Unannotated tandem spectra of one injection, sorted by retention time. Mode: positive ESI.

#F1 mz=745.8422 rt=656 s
99.0861 50
117.0963 74
175.1375 64
389.2516 67
410.2584 50
438.2902 49
439.2791 55
447.2942 52
468.2993 52
497.3228 48
505.3376 49
526.3481 52
555.3657 68
563.3748 48
621.4210 55
679.4628 65
737.5031 58
745.8420 999

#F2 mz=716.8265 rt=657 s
117.0960 64
380.2465 57
389.2549 60
395.2564 59
409.2710 58
424.2749 71
438.2907 73
447.2953 80
453.2964 70
482.3168 74
496.3327 59
505.3351 58
563.3796 64
679.4620 69
709.4744 57
714.2372 71
714.4850 69
716.8261 999

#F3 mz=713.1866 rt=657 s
117.0960 999
175.1374 961
389.2548 771
395.2562 661
409.2707 754
419.2664 679
424.2762 690
438.2912 741
447.2950 797
453.2973 725
467.3128 726
477.3049 649
482.3170 698
505.3340 855
511.3381 797
621.4208 646
679.4648 909
709.4709 813

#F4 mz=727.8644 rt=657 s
117.0958 998
175.1367 669
388.2479 679
389.2529 716
405.2495 774
417.2651 751
446.2888 754
447.2935 999
467.3102 671
475.3073 782
504.3326 663
563.3777 850
621.4196 668
679.4629 650
724.9976 784
725.2410 872
725.4875 959
725.8242 789

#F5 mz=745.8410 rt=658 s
117.0966 42
175.1363 50
351.2284 43
381.2399 48
391.2333 46
439.2830 56
447.2950 66
467.3131 49
468.3032 71
468.8023 44
496.3358 66
525.3549 44
526.3447 62
555.3699 53
621.4258 46
679.4595 54
739.4764 49
745.8414 999

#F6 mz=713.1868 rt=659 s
117.0956 828
175.1369 776
389.2535 648
409.2692 826
419.2642 623
424.2747 675
438.2917 655
447.2964 831
453.2941 999
467.3124 645
477.3068 644
482.3151 919
505.3349 770
511.3378 789
563.3766 667
621.4179 766
679.4606 879
709.4697 798

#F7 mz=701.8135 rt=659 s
117.0956 62
175.1378 44
375.2389 48
389.2517 57
409.2708 50
431.2820 55
447.2956 68
460.3041 60
467.3131 46
489.3219 45
491.3212 45
505.3364 51
563.3741 46
621.4194 55
665.4420 44
679.4604 59
682.4631 44
701.8143 999

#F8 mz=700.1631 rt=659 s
117.0957 999
175.1367 648
389.2563 685
402.2609 558
409.2710 626
431.2831 634
447.2949 689
460.3067 661
491.3248 546
496.3290 634
505.3380 760
563.3801 655
607.4031 553
621.4180 675
679.4590 733
697.1370 730
697.4735 755
698.4523 671

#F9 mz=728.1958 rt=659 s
117.0958 726
233.1772 452
389.2539 598
417.2679 477
438.2897 610
447.2957 662
467.3118 554
475.3076 474
505.3322 556
563.3794 563
621.4199 498
695.4575 440
701.8154 644
702.1480 598
724.9937 689
725.2408 752
725.4860 999
725.8225 450

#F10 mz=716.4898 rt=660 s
117.0957 57
380.2480 38
389.2520 38
395.2532 38
409.2699 43
419.2635 46
424.2749 45
438.2902 41
447.2943 38
453.2950 47
482.3146 49
505.3355 38
621.4193 40
679.4612 43
709.4712 38
713.9842 37
714.2353 50
716.4901 999

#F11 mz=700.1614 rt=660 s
117.0955 809
157.1269 670
175.1369 724
402.2609 650
409.2717 752
431.2837 728
433.2784 751
438.2916 640
447.2948 963
460.3017 999
467.3115 633
491.3224 718
505.3360 857
563.3793 699
607.4017 688
621.4183 745
665.4442 640
679.4625 833

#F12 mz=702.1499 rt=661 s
117.0965 96
375.2348 69
402.2611 74
409.2686 75
431.2833 105
433.2776 83
438.2908 87
447.2938 88
460.3043 96
467.3117 82
489.3232 82
496.3334 72
505.3369 68
518.3463 69
621.4176 73
665.4429 70
679.4624 81
702.1491 999

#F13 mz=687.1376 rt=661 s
117.0951 54
380.2487 63
389.2521 62
409.2688 91
438.2922 106
447.2969 126
467.3116 84
467.8112 53
496.3317 61
505.3353 90
554.3740 52
563.3787 87
621.4150 88
667.4570 204
667.7949 177
668.1259 100
679.4629 103
687.1385 999

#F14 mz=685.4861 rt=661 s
117.0963 194
389.2522 170
409.2702 150
438.2899 177
447.2949 224
467.3100 173
505.3362 198
563.3749 185
621.4197 185
667.4561 310
667.7897 190
679.4622 258
681.9512 146
682.1328 439
682.1996 200
682.4637 999
682.7999 578
683.1349 215

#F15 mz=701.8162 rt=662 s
117.0961 66
175.1366 47
389.2546 61
402.2626 51
431.2839 50
433.2808 50
438.2902 60
447.2939 58
460.3047 59
467.3117 52
489.3210 49
491.3215 47
505.3339 57
563.3802 49
621.4218 51
665.4476 49
679.4616 51
701.8151 999

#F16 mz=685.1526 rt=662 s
117.0963 397
175.1376 337
389.2525 314
409.2706 348
438.2909 390
447.2939 484
467.3131 335
496.3295 256
505.3407 397
563.3774 340
621.4180 440
667.4566 268
679.4639 406
681.9534 245
682.1323 740
682.2027 346
682.4653 999
682.8016 612

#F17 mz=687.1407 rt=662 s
117.0961 68
175.1366 54
380.2512 61
389.2528 86
409.2710 100
438.2898 106
438.7911 48
447.2960 123
467.3139 88
496.3321 90
505.3363 90
525.3533 58
563.3784 84
621.4185 81
667.4599 88
667.7919 78
679.4641 105
687.1406 999

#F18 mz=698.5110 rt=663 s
117.0961 680
175.1379 675
373.2409 654
402.2617 710
409.2694 800
431.2836 852
433.2805 806
438.2910 843
447.2964 992
460.3060 826
467.3121 904
489.3235 703
505.3366 682
621.4188 870
665.4479 770
679.4587 748
696.7156 999
696.9636 898

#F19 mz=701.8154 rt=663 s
117.0960 58
175.1387 45
389.2540 52
409.2705 49
431.2821 57
433.2804 51
438.2899 49
447.2951 63
460.3049 56
467.3120 50
489.3246 48
491.3216 45
505.3344 57
563.3782 44
621.4189 43
665.4454 43
679.4630 55
701.8171 999

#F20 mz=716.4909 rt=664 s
117.0961 52
389.2528 41
409.2711 41
424.2737 49
438.2899 46
447.2950 44
453.2961 44
482.3188 53
496.3318 39
505.3366 40
511.3406 51
563.3785 39
679.4583 54
709.4758 43
713.9892 50
714.2361 68
714.4869 74
716.4910 999

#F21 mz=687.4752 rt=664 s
117.0962 99
175.1382 80
380.2506 85
389.2542 119
409.2708 112
438.2903 133
438.7925 68
447.2958 142
467.3130 146
496.3331 100
496.8348 66
505.3364 132
525.3547 93
554.3765 67
563.3777 100
621.4202 115
679.4625 137
687.4748 999

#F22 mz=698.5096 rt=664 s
117.0961 747
389.2521 827
402.2607 683
409.2707 594
431.2814 676
433.2793 618
438.2896 808
447.2947 872
460.3037 852
489.3243 704
491.3204 593
505.3357 607
607.4069 593
621.4205 791
679.4611 704
696.4664 785
696.7134 999
696.9634 788

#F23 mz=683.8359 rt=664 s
117.0962 564
175.1376 534
313.2016 385
380.2495 735
389.2531 906
409.2704 738
438.2927 922
438.7921 396
447.2944 999
467.3134 702
467.8167 470
496.3321 709
496.8345 458
505.3360 875
525.3577 502
563.3788 737
621.4182 999
679.4614 866

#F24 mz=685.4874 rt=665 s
117.0959 584
175.1378 500
380.2485 493
389.2528 771
409.2695 722
438.2908 631
438.7924 354
447.2947 999
467.3133 703
467.8145 393
496.3329 583
505.3364 851
525.3530 414
563.3787 728
621.4199 774
679.4599 860
680.4656 372
682.4623 424

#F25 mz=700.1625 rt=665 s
117.0957 819
175.1378 717
431.2830 724
433.2797 902
438.2897 607
447.2957 951
460.3074 668
467.3121 686
489.3270 800
491.3217 622
505.3386 727
549.3657 597
563.3783 658
621.4205 764
665.4464 607
679.4637 731
696.7115 847
696.9647 999

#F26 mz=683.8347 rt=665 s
117.0960 526
175.1372 586
380.2499 588
389.2535 749
409.2715 761
438.2911 999
438.7912 384
447.2953 987
467.3105 933
467.8149 431
496.3320 701
505.3363 895
525.3517 475
554.3762 393
563.3789 751
621.4189 885
679.4626 959
680.4651 383

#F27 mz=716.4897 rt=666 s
117.0962 78
175.1369 48
389.2574 48
409.2687 40
433.2784 42
447.2951 46
453.2978 55
467.3121 89
482.3161 43
505.3345 39
621.4159 48
679.4585 53
713.7347 70
713.9882 93
714.2361 110
714.4857 124
714.7337 50
716.4915 999

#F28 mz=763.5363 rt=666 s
117.0964 999
157.1262 423
175.1383 724
233.1781 474
410.2607 418
438.2903 513
439.2821 445
447.2954 562
468.3035 626
496.3344 403
497.3211 509
505.3363 493
555.3625 392
563.3756 608
679.4592 474
737.5034 500
759.8436 444
760.5126 435

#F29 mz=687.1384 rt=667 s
117.0964 59
175.1370 41
380.2484 71
389.2527 73
409.2692 82
438.2903 86
438.7914 39
447.2946 95
467.3125 75
467.8143 38
496.3326 68
505.3348 79
525.3522 50
563.3774 66
621.4203 74
679.4614 99
680.4651 40
687.1391 999

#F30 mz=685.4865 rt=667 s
117.0958 579
175.1375 498
186.1287 323
233.1796 330
380.2491 576
389.2535 797
409.2699 703
438.2906 672
438.7933 366
447.2943 999
467.3124 767
496.3335 645
505.3367 860
525.3508 534
563.3781 828
621.4189 842
679.4609 902
680.4642 368

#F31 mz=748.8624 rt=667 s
99.0856 436
117.0963 999
157.1270 480
175.1375 641
233.1780 515
389.2535 462
409.2708 458
438.2879 467
447.2955 724
467.3098 478
475.3089 527
504.3295 488
505.3360 514
533.3520 585
563.3770 478
621.4195 559
679.4652 586
745.8416 459

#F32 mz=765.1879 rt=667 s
117.0955 70
175.1368 51
389.2542 45
410.2631 46
438.2890 46
439.2821 43
447.2963 51
467.3112 47
468.3011 47
497.3224 43
505.3391 52
526.3469 48
563.3762 43
621.4182 50
679.4635 47
737.5020 48
739.4799 42
765.1892 999

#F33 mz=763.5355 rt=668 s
99.0861 544
115.0807 499
117.0957 999
175.1368 475
233.1776 628
389.2541 506
438.2890 531
439.2777 527
447.2948 699
467.3127 490
468.3024 639
497.3212 692
505.3353 621
526.3422 466
563.3745 513
621.4167 663
679.4600 864
737.5040 626

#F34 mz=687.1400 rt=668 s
117.0962 49
175.1376 38
380.2490 64
389.2530 67
409.2697 73
438.2902 81
438.7916 39
447.2957 88
467.3111 75
467.8129 35
496.3320 64
496.8349 36
505.3360 78
525.3539 45
563.3773 65
621.4202 79
679.4611 91
687.1396 999

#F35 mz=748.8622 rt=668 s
115.0806 449
117.0962 999
157.1269 555
175.1374 670
389.2518 489
417.2688 525
446.2889 510
447.2953 552
467.3136 480
475.3104 553
504.3297 576
505.3364 517
563.3769 686
579.3733 446
621.4203 685
637.4133 462
679.4602 719
737.5029 595

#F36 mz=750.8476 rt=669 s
117.0964 62
157.1267 49
380.2502 61
389.2542 64
417.2671 64
438.2906 57
446.2909 64
447.2936 65
467.3139 54
475.3097 66
496.3331 51
504.3321 76
505.3356 70
533.3513 58
563.3797 54
621.4206 64
679.4634 52
750.8491 999

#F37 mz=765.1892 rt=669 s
117.0954 79
175.1381 51
389.2511 41
410.2588 48
438.2907 54
447.2961 53
467.3059 44
468.3051 75
496.3326 40
497.3224 61
505.3342 42
563.3748 58
613.4078 42
621.4187 47
679.4592 56
737.5011 61
739.4833 41
765.1884 999

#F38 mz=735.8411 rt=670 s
117.0968 76
175.1384 47
389.2548 50
395.2544 47
409.2708 46
424.2795 53
438.2937 55
447.2958 41
453.2981 56
467.3162 48
482.3181 61
505.3363 55
511.3395 56
563.3785 44
679.4637 59
687.1432 56
709.4766 47
735.8414 999

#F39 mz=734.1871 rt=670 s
117.0956 999
157.1264 579
175.1370 595
186.1280 506
389.2551 503
409.2729 564
419.2663 475
424.2754 500
447.2989 606
453.2986 655
505.3358 476
511.3440 473
563.3779 615
621.4224 559
679.4595 647
686.8071 542
687.1384 625
731.1664 489

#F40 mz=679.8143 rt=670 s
117.0968 880
175.1381 601
186.1298 277
233.1796 373
313.2019 292
371.2423 321
380.2521 456
389.2542 823
409.2710 482
438.2927 594
447.2952 999
467.3132 628
496.3335 468
505.3383 755
525.3547 282
563.3788 861
621.4205 766
677.4127 303

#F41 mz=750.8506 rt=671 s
117.0968 70
175.1382 60
417.2698 60
438.2931 75
446.2922 70
447.2942 74
467.3135 53
475.3081 74
496.3326 55
504.3306 56
505.3381 54
525.3523 53
533.3542 55
562.3711 55
563.3811 51
679.4604 54
737.5066 55
750.8520 999

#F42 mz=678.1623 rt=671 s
117.0969 380
175.1382 314
233.1794 233
380.2519 289
389.2553 517
409.2737 377
438.2939 486
447.2963 514
467.3148 388
496.3348 343
505.3383 453
563.3799 316
621.4236 306
674.4537 249
674.7031 999
674.9538 813
675.2067 538
675.4530 394

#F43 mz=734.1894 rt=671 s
117.0970 999
157.1266 610
175.1373 635
389.2543 672
395.2537 742
424.2764 671
447.2988 717
453.2980 698
467.3145 800
477.3056 607
482.3212 615
563.3788 719
621.4215 694
651.4323 699
679.4595 779
686.8064 731
687.1418 702
709.4764 623

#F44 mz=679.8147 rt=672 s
99.0871 308
117.0965 696
157.1272 419
175.1377 569
233.1804 338
313.2013 303
380.2499 437
389.2545 698
409.2710 482
438.2934 604
447.2968 999
467.3146 514
496.3344 398
505.3371 775
525.3558 284
563.3796 719
621.4201 643
677.4614 311

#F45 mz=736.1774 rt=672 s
99.0864 50
117.0960 78
389.2540 71
395.2555 60
409.2713 50
419.2661 54
424.2772 94
438.2922 81
447.2964 74
453.2987 89
482.3166 64
496.3374 54
505.3386 51
511.3416 67
686.8098 56
687.1406 60
709.4744 70
736.1747 999

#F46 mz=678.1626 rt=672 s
117.0968 364
175.1380 283
380.2501 249
389.2560 293
409.2703 376
438.2911 369
447.2981 495
467.3112 287
496.3318 275
505.3352 374
525.3561 234
563.3809 269
621.4176 264
674.4526 195
674.7020 932
674.9554 999
675.2067 700
675.4537 307

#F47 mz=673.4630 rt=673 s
99.0861 381
108.0909 583
115.0803 534
117.0969 858
133.0908 326
175.1384 999
186.1296 343
233.1797 385
389.2545 400
447.2917 586
505.3367 605
563.3813 404
621.4235 406
669.9445 324
670.4476 463
670.9506 428
671.1967 483
671.4512 460

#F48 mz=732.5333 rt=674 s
117.0965 933
175.1374 999
361.2200 674
389.2527 724
409.2689 731
419.2621 712
424.2738 821
438.2930 771
447.2943 901
453.2948 824
467.3099 799
482.3156 946
505.3345 710
511.3372 697
540.3567 780
563.3770 853
621.4224 719
679.4606 712

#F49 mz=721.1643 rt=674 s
117.0963 99
175.1367 58
389.2529 59
409.2697 55
431.2815 89
433.2810 59
438.2887 79
447.2959 75
460.3031 88
467.3098 70
496.3310 72
505.3311 78
518.3425 63
679.4624 79
701.4852 84
701.8126 91
702.1487 66
721.1619 999

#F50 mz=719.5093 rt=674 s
117.0963 547
175.1374 497
380.2469 397
389.2540 353
409.2721 425
431.2818 370
433.2825 346
447.2919 371
505.3373 361
621.4178 368
679.4599 460
701.4879 334
701.8116 409
716.1541 563
716.4919 999
716.8271 550
717.1589 343
717.4980 423

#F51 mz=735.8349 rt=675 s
117.0963 40
175.1369 36
380.2481 36
389.2523 34
409.2693 48
419.2613 40
424.2729 45
438.2894 45
447.2951 47
453.2944 45
467.3113 42
482.3147 42
496.3333 36
511.3387 33
563.3780 42
651.4292 41
679.4601 42
735.8369 999

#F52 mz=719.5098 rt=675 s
117.0954 999
157.1268 647
175.1372 925
389.2474 667
402.2633 694
409.2658 597
431.2822 706
433.2793 832
438.2899 702
447.2924 937
460.3039 680
467.3105 737
491.3208 646
563.3785 937
679.4617 723
716.1485 609
716.4865 667
716.8296 594

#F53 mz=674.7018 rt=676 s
87.0503 77
99.0846 95
108.0922 85
115.0800 122
117.0956 217
175.1363 149
233.1763 126
313.2055 78
389.2517 113
438.2903 131
447.2899 144
467.3064 102
496.3355 113
505.3318 169
506.3413 75
563.3749 159
621.4202 95
674.7013 999

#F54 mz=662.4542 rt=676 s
117.0960 999
175.1385 681
389.2464 707
409.2669 472
409.7695 483
438.2935 866
447.2912 536
453.2954 444
476.3009 474
496.3293 664
505.3249 605
526.3448 639
563.3657 449
583.8950 478
584.3849 447
659.9366 817
660.1901 832
660.4454 637

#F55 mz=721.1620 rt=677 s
117.0966 69
175.1380 57
186.1291 46
389.2538 45
402.2596 48
409.2689 51
431.2841 57
433.2832 48
438.2888 57
447.2936 55
460.3044 53
460.8073 44
467.3112 59
489.3233 63
496.3292 47
665.4446 48
679.4633 45
721.1628 999

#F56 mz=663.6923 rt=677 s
117.0956 98
133.0908 62
157.1253 60
380.2489 67
388.2475 60
389.2498 84
409.2714 84
447.2921 66
475.3083 58
496.3346 73
497.3265 59
505.3291 87
525.3518 62
541.3549 58
583.3890 70
621.4105 79
660.1868 64
663.6950 999

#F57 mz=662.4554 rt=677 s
117.0956 745
157.1298 734
175.1368 918
409.2705 815
438.2919 709
447.2920 804
461.2903 698
468.2969 678
475.3079 739
496.3307 815
497.3341 773
511.3394 999
525.3535 787
554.3731 918
621.4199 712
659.9313 845
660.1846 703
660.4391 868

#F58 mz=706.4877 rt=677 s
117.0966 88
389.2547 89
409.2695 99
438.2870 111
447.2926 84
467.3108 102
496.3332 97
525.3566 77
621.4158 100
679.4561 93
686.8061 336
687.1406 330
687.4749 157
687.8089 94
702.9812 97
703.2261 124
703.4782 121
706.4855 999

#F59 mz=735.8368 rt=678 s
117.0965 51
175.1370 38
395.2544 39
419.2644 43
424.2737 61
438.2895 44
447.2957 40
453.2971 49
467.3120 49
482.3153 44
511.3385 48
540.3569 39
621.4177 37
679.4589 39
709.4724 37
733.2372 37
733.4875 39
735.8376 999

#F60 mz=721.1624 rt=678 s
117.0955 54
175.1371 39
380.2499 39
389.2507 41
402.2594 40
409.2685 40
431.2816 59
438.2914 44
447.2925 49
460.3061 59
467.3096 41
489.3238 48
496.3337 41
505.3356 38
563.3784 41
621.4194 39
679.4564 41
721.1624 999

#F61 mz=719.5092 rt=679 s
117.0958 999
157.1269 597
175.1378 875
389.2533 714
402.2626 638
409.2715 621
431.2820 700
433.2755 610
447.2929 764
460.2998 725
467.3126 712
489.3266 749
491.3227 831
505.3362 810
563.3789 718
621.4207 739
665.4462 616
679.4583 879

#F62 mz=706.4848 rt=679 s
117.0957 66
175.1384 72
389.2528 78
409.2684 64
438.2911 99
447.2938 98
467.3101 82
496.3314 71
505.3376 70
525.3551 64
563.3770 97
621.4226 77
679.4622 82
686.8049 144
687.1398 137
687.4741 86
703.2328 74
706.4865 999

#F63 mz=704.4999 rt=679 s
117.0960 326
157.1269 269
175.1363 291
409.2703 386
438.2922 529
447.2947 465
467.3101 332
496.3322 321
505.3366 304
621.4174 407
679.4603 404
686.8019 349
687.1342 292
701.4793 994
701.8160 999
702.1504 708
702.4830 376
702.9794 403

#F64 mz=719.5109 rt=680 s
117.0959 972
175.1374 955
389.2546 867
402.2636 767
409.2691 724
431.2829 964
433.2772 846
438.2912 685
447.2953 844
460.3056 999
467.3096 775
489.3245 724
496.3326 716
505.3358 817
563.3767 722
621.4180 832
665.4483 723
679.4643 968

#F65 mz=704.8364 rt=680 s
175.1380 392
389.2528 512
409.2704 562
438.2906 632
447.2935 637
467.3131 514
496.3325 416
505.3384 509
525.3527 417
563.3776 503
621.4197 430
679.4622 471
686.8085 362
701.4828 521
701.8144 999
702.1492 599
702.4800 462
702.9791 427

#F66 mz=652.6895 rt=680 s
117.0956 61
133.0906 49
226.9564 50
388.2472 47
417.2642 53
438.2890 50
439.2845 58
468.3029 54
475.3116 68
482.3194 58
497.3225 59
504.3290 56
526.3442 49
533.3414 61
540.8549 49
555.3716 49
649.4343 89
652.6876 999

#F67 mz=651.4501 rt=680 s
117.0965 480
133.0913 625
157.1274 408
381.2370 397
388.2476 395
446.2877 586
454.2890 379
461.2946 435
475.3071 390
490.3101 460
504.3317 577
577.3803 444
648.4348 900
648.7880 388
648.9308 568
649.1830 895
649.4365 999
649.9385 458

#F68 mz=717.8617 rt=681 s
117.0960 799
175.1379 718
373.2413 659
402.2623 754
409.2708 864
431.2821 800
433.2786 699
438.2928 997
447.2962 859
460.3042 859
467.3131 999
489.3230 884
491.3242 670
496.3351 673
518.3468 786
621.4199 660
665.4458 673
679.4634 804

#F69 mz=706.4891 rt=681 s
117.0960 57
175.1376 48
380.2498 62
389.2553 81
409.2700 76
438.2907 88
438.7930 47
447.2968 97
467.3134 80
467.8146 43
496.3343 76
505.3373 69
525.3554 53
563.3802 74
621.4199 64
679.4617 91
686.8103 55
706.4884 999

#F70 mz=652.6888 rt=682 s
117.0953 51
133.0923 47
226.9559 42
388.2511 51
417.2638 43
439.2790 49
446.2919 44
453.2985 60
468.3004 47
497.3321 44
511.3411 49
519.3337 42
548.3601 45
562.8741 42
577.3766 39
591.3932 40
649.4410 77
652.6891 999

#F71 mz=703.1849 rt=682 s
117.0967 734
175.1377 458
380.2508 601
389.2544 638
409.2713 934
409.7733 512
438.2910 851
447.2966 946
467.3128 999
467.8145 523
496.3329 752
505.3389 702
525.3529 534
563.3807 545
621.4213 634
679.4611 952
700.2204 450
701.4847 575

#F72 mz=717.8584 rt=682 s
117.0969 646
175.1374 754
389.2536 661
402.2654 812
409.2696 696
431.2834 950
433.2797 685
438.2928 902
447.2985 865
460.3040 999
467.3129 746
489.3240 861
491.3209 668
505.3382 672
518.3456 904
563.3796 631
621.4212 777
679.4643 766

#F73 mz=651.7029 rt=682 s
89.0667 558
117.0960 560
133.0911 502
226.9583 529
431.2812 450
438.2955 511
461.2892 468
482.3120 572
483.3164 688
497.3265 738
504.3367 540
562.3730 494
637.4182 488
648.4399 999
648.6821 598
648.9337 436
649.1912 549
649.4272 900

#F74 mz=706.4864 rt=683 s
117.0961 46
175.1379 39
380.2483 56
389.2541 62
409.2698 76
409.7719 37
438.2902 79
438.7939 43
447.2950 75
467.3120 82
467.8134 39
496.3329 73
505.3362 71
525.3561 48
563.3781 64
621.4204 72
679.4615 70
706.4871 999

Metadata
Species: Mus musculus
Mass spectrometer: impact
Preparation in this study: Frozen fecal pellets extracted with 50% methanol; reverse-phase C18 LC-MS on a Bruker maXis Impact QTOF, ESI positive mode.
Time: day 0 post-infection
Latitude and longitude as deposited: 32.84 N, 117.26 W
Treatment: Trypanosoma cruzi infection (CL+Luc)
Health: Chagas disease (infected)
Infection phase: pre
Material: feces
Method: LC-MS C18 positive ESI, maXis Impact
Extract: 50% methanol
Accession: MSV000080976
